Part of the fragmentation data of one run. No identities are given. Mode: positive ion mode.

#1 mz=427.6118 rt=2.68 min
112.051	53
136.062	100
164.923	17
172.047	23
189.121	17
216.088	31
216.135	24
222.100	20
311.192	18
333.071	19
354.825	21
370.412	23
371.090	19
380.899	21

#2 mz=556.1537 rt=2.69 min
110.035	10
119.028	8
136.064	100
137.067	13
152.055	12
228.105	10
283.117	11
298.139	10
305.062	8
323.054	8
368.877	9
414.471	12
434.728	14
450.871	8

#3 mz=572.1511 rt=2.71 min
105.080	20
107.968	17
116.063	21
152.056	100
153.058	34
161.066	18
229.975	23
328.005	16
380.794	19
384.208	23
420.926	22
441.656	19
451.480	20
486.320	22

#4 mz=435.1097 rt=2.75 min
99.043	15
112.050	15
136.062	100
152.060	20
181.058	12
200.988	12
216.089	18
255.175	13
304.374	12
317.891	12
333.074	14
343.975	12
349.072	12
365.099	12

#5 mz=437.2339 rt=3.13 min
109.066	12
116.072	13
129.100	18
240.091	12
282.117	13
293.133	13
311.856	11
312.841	13
355.846	12
371.696	12
395.857	16
413.224	16
421.191	12
437.232	100

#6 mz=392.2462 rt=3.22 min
101.069	16
149.023	12
157.134	14
197.941	11
271.178	9
272.163	12
278.197	10
298.184	13
320.709	11
335.212	12
343.724	12
386.248	11
387.277	10
392.245	100

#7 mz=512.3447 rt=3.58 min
116.070	21
143.121	25
171.113	100
172.120	20
175.076	15
186.133	16
199.177	28
239.177	27
284.197	53
326.087	16
342.983	16
445.853	16
449.254	17
492.824	18

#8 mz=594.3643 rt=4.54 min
104.108	66
132.101	30
255.128	20
321.193	20
353.223	19
410.260	20
433.007	21
491.517	24
523.356	21
558.339	97
559.359	22
576.348	100
576.410	27
577.352	71

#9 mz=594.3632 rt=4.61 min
104.108	62
105.106	13
133.111	16
175.033	13
177.960	13
191.166	13
323.148	16
452.229	15
526.283	13
558.340	27
576.346	100
577.352	50
578.343	17
594.361	22

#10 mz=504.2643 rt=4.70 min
123.041	7
139.108	7
165.133	7
184.073	7
244.092	7
247.083	7
272.967	8
291.170	8
335.152	8
420.155	7
450.263	7
486.260	22
495.744	7
504.264	100

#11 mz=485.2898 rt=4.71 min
119.024	9
205.094	10
319.236	9
327.181	10
337.253	21
395.652	10
409.229	8
412.285	100
413.283	18
430.297	21
448.305	12
467.782	10
468.325	8
483.266	10

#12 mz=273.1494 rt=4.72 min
97.060	50
107.082	55
145.041	59
168.053	59
188.091	54
191.072	58
192.080	53
199.083	54
210.927	49
226.122	100
233.921	53
244.129	91
253.988	50
262.150	70

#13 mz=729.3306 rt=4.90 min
249.114	15
363.085	12
458.189	16
497.246	12
507.161	13
511.058	14
535.227	13
589.220	14
601.203	43
602.207	29
603.223	100
604.219	44
727.320	16
729.337	32

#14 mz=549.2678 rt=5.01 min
124.092	12
183.048	9
221.152	9
241.077	10
321.137	9
330.982	9
335.848	9
355.051	9
358.122	27
395.446	10
418.839	10
443.163	10
547.246	13
549.268	100

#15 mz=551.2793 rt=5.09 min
99.950	14
249.116	14
279.200	13
303.149	11
333.111	13
333.201	13
335.188	10
350.170	10
366.870	11
389.229	12
395.968	11
548.246	30
549.265	100
551.282	50

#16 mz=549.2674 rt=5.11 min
138.948	9
169.045	10
195.059	9
221.107	11
283.120	9
329.965	9
341.096	9
358.120	13
359.017	11
385.201	17
386.193	11
494.477	10
547.250	77
549.262	100

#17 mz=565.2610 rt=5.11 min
98.983	19
179.071	19
259.089	23
265.216	19
409.816	24
410.284	19
439.156	100
440.164	37
442.479	32
444.944	22
503.287	19
504.193	24
563.328	24
565.265	22

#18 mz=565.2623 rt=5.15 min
176.109	5
201.050	6
205.094	5
245.067	5
259.079	7
332.102	5
413.144	6
416.155	5
427.157	5
439.159	100
440.159	25
441.174	47
442.184	21
549.262	5

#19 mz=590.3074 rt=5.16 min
104.107	34
131.071	19
133.102	33
173.021	30
184.075	100
223.166	20
289.224	24
375.288	24
386.208	19
405.299	88
406.307	25
413.467	20
498.233	19
503.282	28

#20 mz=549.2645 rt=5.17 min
94.076	21
104.105	19
107.966	19
111.046	20
132.103	17
210.154	21
223.098	21
237.125	19
285.127	24
338.161	19
379.224	23
398.785	17
436.099	21
549.261	100

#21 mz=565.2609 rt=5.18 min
125.060	22
130.166	27
185.040	40
203.155	19
235.130	19
323.075	21
351.132	19
358.127	48
379.227	18
381.008	19
439.159	100
440.162	43
441.173	55
565.261	42

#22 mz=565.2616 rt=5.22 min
156.114	13
211.068	15
259.079	14
331.095	25
358.121	31
375.128	14
411.244	13
439.161	19
441.173	100
442.188	17
522.307	19
547.258	13
550.266	21
556.058	15

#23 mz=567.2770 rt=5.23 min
104.103	18
128.046	15
195.063	15
201.035	33
225.079	22
246.067	22
331.108	20
357.120	20
358.123	100
359.126	20
375.134	20
441.175	81
442.179	16
547.250	23

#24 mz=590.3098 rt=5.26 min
104.107	47
173.022	25
180.160	17
184.073	100
223.134	18
309.170	21
331.265	30
347.149	16
349.282	17
389.225	24
405.302	39
505.276	19
574.330	17
588.356	17

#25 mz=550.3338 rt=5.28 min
104.106	48
111.046	16
187.142	14
189.083	18
325.035	14
335.170	16
355.872	17
358.392	17
377.141	14
441.493	14
547.245	16
547.354	15
548.251	23
550.336	100

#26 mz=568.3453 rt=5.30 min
104.108	30
132.102	91
164.086	16
176.095	17
209.078	17
279.090	17
306.155	74
331.100	21
361.207	100
361.265	17
378.832	17
417.881	22
442.243	44
443.243	19

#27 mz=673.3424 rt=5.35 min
159.116	27
161.132	39
163.060	32
173.132	28
175.148	36
215.179	100
216.183	25
229.193	29
239.179	41
257.189	61
258.193	30
275.202	42
331.229	30
349.237	40

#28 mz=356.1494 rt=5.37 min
131.002	24
147.032	36
156.036	49
189.005	20
191.020	23
194.095	32
219.054	21
228.061	31
261.026	20
275.123	100
293.056	30
294.055	26
311.066	22
313.140	23

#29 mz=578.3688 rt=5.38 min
104.106	47
132.101	26
184.072	50
197.116	18
271.922	24
293.065	19
325.125	18
427.937	17
455.846	18
465.199	19
517.165	17
560.358	100
561.361	40
578.371	41

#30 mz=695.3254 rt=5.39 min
181.120	18
215.153	15
221.117	15
251.132	15
292.105	14
330.045	15
357.154	18
379.172	15
401.230	14
511.401	18
522.919	15
547.126	15
580.739	18
695.322	100

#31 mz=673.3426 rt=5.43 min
135.118	39
145.049	37
145.101	40
159.118	40
161.132	52
163.061	79
175.148	54
215.180	89
229.196	66
239.179	44
241.197	51
257.190	100
259.206	49
351.253	41

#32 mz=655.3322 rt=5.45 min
127.039	34
129.069	47
133.098	40
145.050	44
161.131	52
163.060	48
173.135	44
177.127	34
183.064	53
201.075	41
259.200	34
331.228	67
333.242	100
494.288	37

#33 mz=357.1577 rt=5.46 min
130.999	36
147.032	34
156.036	84
189.006	29
203.025	25
228.059	49
237.062	29
261.034	24
275.044	20
275.124	28
276.130	100
293.053	31
311.064	37
357.153	36

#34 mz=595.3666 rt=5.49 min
104.107	30
132.100	21
176.092	14
199.068	11
201.988	11
234.134	14
333.274	12
456.254	13
468.258	100
469.266	20
508.291	28
509.285	15
577.356	13
593.308	11

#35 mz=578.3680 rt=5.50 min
104.106	47
124.998	17
128.954	16
132.101	27
184.072	41
211.135	16
319.156	16
350.271	17
421.204	20
448.226	16
460.306	17
560.355	28
576.354	100
578.365	51

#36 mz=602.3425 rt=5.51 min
104.107	13
119.084	4
124.998	4
184.074	100
185.074	21
256.095	7
312.119	10
357.157	4
358.181	5
395.197	6
419.209	5
472.186	5
491.235	4
566.310	4

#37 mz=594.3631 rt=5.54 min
104.107	11
132.103	19
133.101	5
173.022	6
293.145	5
306.155	9
332.269	6
346.187	6
386.218	6
406.294	6
468.258	100
469.263	25
470.264	7
594.354	11

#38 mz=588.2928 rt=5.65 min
111.116	29
139.114	21
162.106	20
173.017	24
184.074	45
191.144	54
217.160	21
231.211	21
329.244	65
338.099	19
369.279	23
387.286	29
403.285	100
405.298	23

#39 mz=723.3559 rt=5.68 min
158.962	15
251.123	17
263.134	20
335.141	14
371.167	15
423.196	15
437.189	30
438.221	18
554.783	14
579.005	14
658.818	17
666.292	17
699.358	14
723.355	100

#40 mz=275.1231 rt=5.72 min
98.976	25
111.019	20
119.015	34
119.088	23
131.002	100
133.001	20
133.100	16
147.029	26
149.014	37
156.035	53
158.999	27
177.007	15
203.026	17
223.069	16

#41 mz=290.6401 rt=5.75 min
91.053	33
104.105	65
110.977	33
112.991	46
125.001	70
130.030	31
162.947	77
163.956	29
165.034	29
177.067	28
181.027	33
184.074	100
240.101	65
251.101	28

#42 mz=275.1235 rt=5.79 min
91.053	15
95.084	15
97.029	19
98.974	33
105.072	16
112.990	19
131.002	100
147.032	29
149.013	34
156.036	43
158.997	27
191.023	16
203.025	22
217.036	14

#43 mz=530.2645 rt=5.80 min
135.117	17
211.204	18
214.162	17
259.208	17
260.210	20
275.122	100
276.130	78
277.122	15
285.245	18
286.239	18
333.241	27
349.237	19
450.243	20
530.261	40

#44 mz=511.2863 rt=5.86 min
104.107	45
105.068	17
118.077	10
119.084	13
149.132	9
173.134	16
178.107	14
241.194	15
257.189	12
259.082	10
259.208	16
329.012	10
336.881	11
511.289	100

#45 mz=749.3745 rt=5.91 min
97.029	6
197.122	6
259.076	6
270.982	7
293.055	5
297.168	5
353.209	6
377.150	5
383.177	5
383.677	15
387.152	6
526.325	5
587.341	6
749.374	100

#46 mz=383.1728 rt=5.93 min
123.079	19
156.033	29
158.995	24
170.997	32
177.038	16
221.123	22
228.059	43
237.061	23
259.057	37
302.148	100
304.885	16
311.066	18
367.194	19
383.174	47

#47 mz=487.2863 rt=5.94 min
119.093	3
123.114	3
149.137	3
161.097	3
226.048	3
247.203	2
280.895	3
285.110	3
293.076	3
311.162	3
325.240	4
345.169	3
377.803	3
487.289	100

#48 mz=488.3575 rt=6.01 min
104.107	58
121.099	17
200.044	18
217.198	18
221.084	27
243.058	17
275.058	19
307.856	18
315.080	16
326.116	20
339.142	20
413.252	18
446.827	16
488.357	100

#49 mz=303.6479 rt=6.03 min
95.086	23
104.106	54
121.102	32
125.001	85
137.029	26
162.947	42
166.063	49
180.955	47
181.025	26
184.072	100
210.968	28
212.237	29
240.100	99
265.102	64

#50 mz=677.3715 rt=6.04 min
123.081	7
245.119	8
279.130	7
291.112	6
359.225	7
381.245	7
487.271	7
515.319	9
532.253	8
549.292	7
555.227	7
579.530	8
675.390	7
677.369	100

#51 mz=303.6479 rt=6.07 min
104.105	64
105.068	41
112.992	50
118.057	28
121.064	33
124.998	48
158.045	40
162.946	41
174.152	26
180.957	33
184.073	76
210.969	28
212.239	100
240.103	37

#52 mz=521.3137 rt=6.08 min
100.075	16
104.106	20
127.041	20
129.069	20
133.102	29
149.134	21
181.087	20
184.072	100
213.042	16
273.141	17
289.126	16
320.192	18
341.186	18
502.330	18

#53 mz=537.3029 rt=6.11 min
104.107	16
123.080	10
161.134	9
183.032	10
203.042	9
279.120	9
304.148	10
307.193	9
317.193	9
320.046	9
323.190	9
378.216	9
447.190	11
537.305	100

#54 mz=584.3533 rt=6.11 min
97.066	18
125.098	20
147.114	19
181.093	17
189.025	17
339.131	17
339.215	17
393.233	19
403.117	18
433.289	20
525.282	100
526.288	43
527.278	18
532.795	17

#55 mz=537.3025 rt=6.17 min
107.091	11
155.066	11
194.943	10
259.088	11
278.924	11
279.130	10
289.079	11
299.064	10
342.231	10
351.217	10
390.695	10
534.335	11
535.276	11
537.301	100

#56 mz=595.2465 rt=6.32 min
117.994	20
246.961	38
264.975	42
282.978	45
300.992	23
302.000	20
357.024	26
375.027	38
384.188	18
445.511	19
451.204	24
467.201	23
535.229	23
595.246	100

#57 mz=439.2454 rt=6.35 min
98.983	3
142.025	4
155.009	9
266.284	100
267.287	22
268.290	2
284.294	19
285.297	8
364.259	6
420.288	3
421.295	3
439.245	3

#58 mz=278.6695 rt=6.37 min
104.107	14
118.921	29
131.000	30
136.931	100
154.941	41
162.947	39
172.953	47
174.947	17
184.073	37
192.956	93
198.969	19
210.968	88
228.976	54
233.139	12

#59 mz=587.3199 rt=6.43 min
141.087	6
167.102	6
184.074	5
205.151	5
287.230	6
371.220	8
405.300	7
406.299	5
419.192	5
419.294	5
428.847	5
433.131	6
445.263	5
587.318	100

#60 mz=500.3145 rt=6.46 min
104.109	29
106.064	100
124.076	55
125.004	28
151.146	17
155.106	17
181.022	18
204.042	19
260.068	36
279.120	17
361.181	28
443.233	16
461.151	18
500.317	55

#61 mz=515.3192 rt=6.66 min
149.059	9
158.969	6
221.158	7
234.893	7
245.113	7
271.043	9
279.137	7
292.993	6
359.195	8
374.995	7
459.271	7
468.712	7
511.739	6
515.320	100

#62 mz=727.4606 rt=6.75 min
191.138	12
217.063	12
295.153	15
311.140	15
329.149	13
331.228	18
370.209	13
371.151	12
373.140	17
411.268	14
471.906	12
537.131	14
580.537	17
727.459	100

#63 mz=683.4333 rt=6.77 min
210.083	15
214.989	14
221.054	16
281.188	16
335.122	14
341.201	17
357.164	13
369.211	17
373.232	17
374.241	16
378.235	16
415.687	14
539.134	16
683.431	100

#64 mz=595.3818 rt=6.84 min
184.074	23
229.122	14
239.925	13
255.080	16
337.151	17
358.253	15
365.263	18
369.149	14
424.322	14
426.325	14
473.390	16
525.279	13
592.393	13
595.380	100

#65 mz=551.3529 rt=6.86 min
135.121	19
184.075	56
184.114	18
194.935	16
208.000	16
293.212	17
295.246	16
310.207	17
330.143	20
357.094	16
367.328	20
401.217	17
549.271	18
551.356	100

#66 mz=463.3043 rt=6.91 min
124.017	5
139.033	5
155.010	5
208.164	5
249.193	5
294.317	100
295.319	5
302.080	7
312.325	21
313.328	5
392.298	9
405.296	6
461.324	14
463.310	14

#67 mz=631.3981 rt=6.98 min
261.107	17
274.953	15
277.248	16
288.923	15
327.193	100
328.193	24
337.162	16
350.215	17
385.270	18
449.330	17
455.463	16
491.278	16
569.233	17
574.835	17

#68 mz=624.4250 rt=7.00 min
50.024	11
184.074	100
185.072	17
224.098	10
226.074	11
301.112	13
367.369	10
388.244	11
411.208	10
453.838	12
503.100	11
577.353	12
591.439	11
622.214	10

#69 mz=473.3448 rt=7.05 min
104.968	18
145.103	19
182.072	17
190.168	16
193.097	18
210.092	20
247.998	20
270.136	19
318.879	20
331.859	19
349.266	18
399.202	22
455.230	19
473.343	100

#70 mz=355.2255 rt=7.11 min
129.078	43
131.086	54
134.096	68
143.089	52
145.098	100
157.100	82
161.114	48
174.138	44
175.107	47
176.143	45
179.064	43
183.122	67
214.168	48
294.894	76

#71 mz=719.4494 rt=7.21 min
121.025	7
164.081	11
181.083	5
184.073	4
193.091	5
213.125	8
215.105	4
244.111	3
245.115	100
246.119	19
353.204	10
371.218	73
372.180	7
372.222	15

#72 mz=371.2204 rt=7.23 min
109.104	15
119.093	14
134.103	14
212.064	13
213.117	15
219.103	17
233.115	13
245.113	100
246.122	33
248.166	14
259.063	14
262.159	15
305.186	13
313.210	13

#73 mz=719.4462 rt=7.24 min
155.066	21
184.072	16
214.132	15
233.116	26
245.115	100
246.122	23
353.216	20
354.213	28
357.992	16
369.240	16
371.214	75
372.189	40
372.221	28
415.245	17

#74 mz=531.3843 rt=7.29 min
115.967	16
124.079	13
156.107	16
181.027	14
205.157	12
262.934	21
286.076	15
305.261	12
329.200	14
347.881	13
351.207	13
373.253	14
415.141	12
531.387	100

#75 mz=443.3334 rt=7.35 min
109.104	10
203.002	10
205.080	14
212.975	11
219.139	10
227.057	10
249.178	10
289.106	9
331.253	11
336.921	11
355.880	15
388.233	11
406.260	9
443.329	100

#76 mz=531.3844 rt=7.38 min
106.063	83
158.972	86
222.171	83
237.107	94
247.202	85
291.229	100
293.065	85
309.205	77
310.884	92
328.106	78
329.199	83
348.901	85
351.154	86
374.210	83

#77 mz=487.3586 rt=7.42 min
204.926	11
236.133	10
247.218	12
263.195	10
349.169	15
352.973	10
353.145	11
355.242	12
371.267	10
401.273	12
403.165	10
413.225	13
471.336	13
487.363	100

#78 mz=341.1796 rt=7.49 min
91.054	25
119.087	15
123.015	16
129.998	17
153.026	30
171.036	38
179.034	22
183.035	21
193.054	22
205.054	15
207.203	16
245.086	21
317.178	16
341.180	100

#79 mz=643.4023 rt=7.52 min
152.080	24
233.912	17
265.139	23
333.278	19
339.226	17
341.177	100
342.182	30
343.197	22
344.134	21
347.194	17
353.217	18
359.195	19
402.809	17
470.843	17

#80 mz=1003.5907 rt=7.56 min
164.083	15
181.083	5
193.084	7
215.142	17
232.141	6
233.145	4
245.116	33
246.123	8
355.226	18
356.226	7
373.234	100
374.236	30
653.345	9
654.338	6

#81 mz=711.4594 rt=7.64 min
215.141	5
226.948	5
263.168	5
354.270	6
355.224	100
356.227	22
357.227	6
378.333	58
379.221	83
379.340	14
380.222	24
380.341	6
381.229	9
383.252	5

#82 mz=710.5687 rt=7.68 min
137.057	7
179.149	7
226.949	9
337.253	9
355.223	100
356.228	24
357.242	11
378.333	57
379.241	31
380.182	8
380.236	11
380.350	7
510.914	8
521.281	7

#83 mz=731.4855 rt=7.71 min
182.091	17
184.078	15
273.151	19
355.223	100
356.226	25
357.224	14
379.224	18
403.272	14
407.276	13
408.267	13
423.222	18
478.824	14
496.843	15
647.404	15

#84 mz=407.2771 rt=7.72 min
139.113	8
149.027	8
151.114	8
185.092	8
281.171	23
282.172	12
295.153	27
296.152	11
303.291	8
311.178	8
368.186	11
381.093	9
404.964	8
407.277	100

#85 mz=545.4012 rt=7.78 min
135.007	15
217.143	15
262.928	16
295.151	15
337.116	14
348.170	14
364.895	13
372.857	16
373.211	13
392.669	15
403.202	14
435.216	25
445.366	15
545.401	100

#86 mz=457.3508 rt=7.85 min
149.025	13
182.075	9
183.054	9
195.009	8
239.029	8
255.058	8
295.978	8
319.256	10
326.091	8
329.138	11
343.185	9
374.223	8
455.175	8
457.346	100

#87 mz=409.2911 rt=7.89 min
93.067	18
105.072	30
122.107	23
163.142	19
169.046	17
199.066	25
253.171	19
281.176	100
283.178	24
289.127	17
295.157	24
344.195	22
407.274	31
409.290	79

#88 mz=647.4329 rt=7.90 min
137.100	20
184.076	17
208.182	23
285.098	16
294.943	19
343.195	100
353.265	18
361.200	32
362.213	17
365.207	16
406.289	16
473.314	16
645.413	17
647.437	22

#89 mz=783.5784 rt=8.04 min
273.150	3
385.273	8
386.273	5
402.266	2
403.281	100
404.284	34
405.288	3
407.275	13

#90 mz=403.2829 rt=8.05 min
93.075	14
99.043	14
149.028	13
184.076	13
194.105	13
273.141	19
295.154	15
337.119	14
363.290	44
385.273	100
386.273	34
386.795	12
387.279	19
403.282	24

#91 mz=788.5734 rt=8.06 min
385.269	13
386.271	10
403.282	54
404.285	40
405.291	19
406.288	15
406.368	9
407.195	7
407.276	100
408.279	23
409.185	7
409.287	22
430.275	7
597.793	7

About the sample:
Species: Acropora yongei
Instrument: maXis
Preparation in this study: Coral tissue extracted in 70% methanol, amitriptyline standard added, methanol blanks on 96-well plates; UPLC C18 with maXis Q-TOF, positive ESI, data-dependent MS/MS.
Extract: 70% methanol
Method: C18 UPLC, positive ESI, maXis Q-TOF
Material: coral tissue extract
Dataset: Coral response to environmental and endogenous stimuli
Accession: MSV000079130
